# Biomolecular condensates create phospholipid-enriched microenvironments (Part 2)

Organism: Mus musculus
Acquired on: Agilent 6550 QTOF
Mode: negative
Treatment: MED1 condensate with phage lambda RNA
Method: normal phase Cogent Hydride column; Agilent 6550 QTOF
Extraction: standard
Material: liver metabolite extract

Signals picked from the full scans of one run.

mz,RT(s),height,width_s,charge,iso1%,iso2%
723.023,122,1.1e4,30,-,-,-
506.017,122,1.1e4,19,-,-,-
797.028,122,1.1e4,21,-,-,-
358.012,122,1.1e4,6,-,-,-
408.997,123,2.8e4,111,-,-,-
126.905,123,2.0e4,44,-,-,-
481.013,123,1.8e4,48,-,-,-
675.032,123,1.8e4,44,-,-,-
225.002,123,1.5e4,45,-,-,-
236.999,123,1.4e4,40,-,-,-
591.013,123,1.4e4,37,-,-,-
701.021,123,1.4e4,34,-,-,-
699.021,123,1.3e4,33,-,-,-
647.021,123,1.3e4,34,-,-,-
575.018,123,1.3e4,38,-,-,-
741.026,123,1.2e4,29,-,-,-
777.025,123,1.2e4,16,-,-,-
428.013,123,1.2e4,12,-,-,-
312.011,123,1.1e4,13,-,-,-
759.026,123,1.1e4,27,-,-,-
793.027,123,1.1e4,18,-,-,-
554.021,123,1.1e4,7,-,-,-
200.988,124,3.1e4,25,-,-,-
499.011,124,1.8e4,44,-,-,-
445.007,124,1.4e4,38,-,-,-
547.014,124,1.4e4,41,-,-,-
697.024,124,1.3e4,35,-,-,-
733.024,124,1.3e4,33,-,-,-
715.026,124,1.2e4,32,-,-,-
168.009,124,1.2e4,6,-,-,-
187.000,124,1.2e4,13,-,-,-
576.020,124,1.1e4,11,-,-,-
779.026,124,1.1e4,24,-,-,-
781.025,124,1.1e4,24,-,-,-
396.011,124,1.1e4,17,-,-,-
833.029,124,1.1e4,8,-,-,-
309.102,125,1.4e4,27,-,-,-
213.880,125,1.3e4,25,-,-,-
622.024,125,1.1e4,12,-,-,-
606.022,125,1.1e4,22,-,-,-
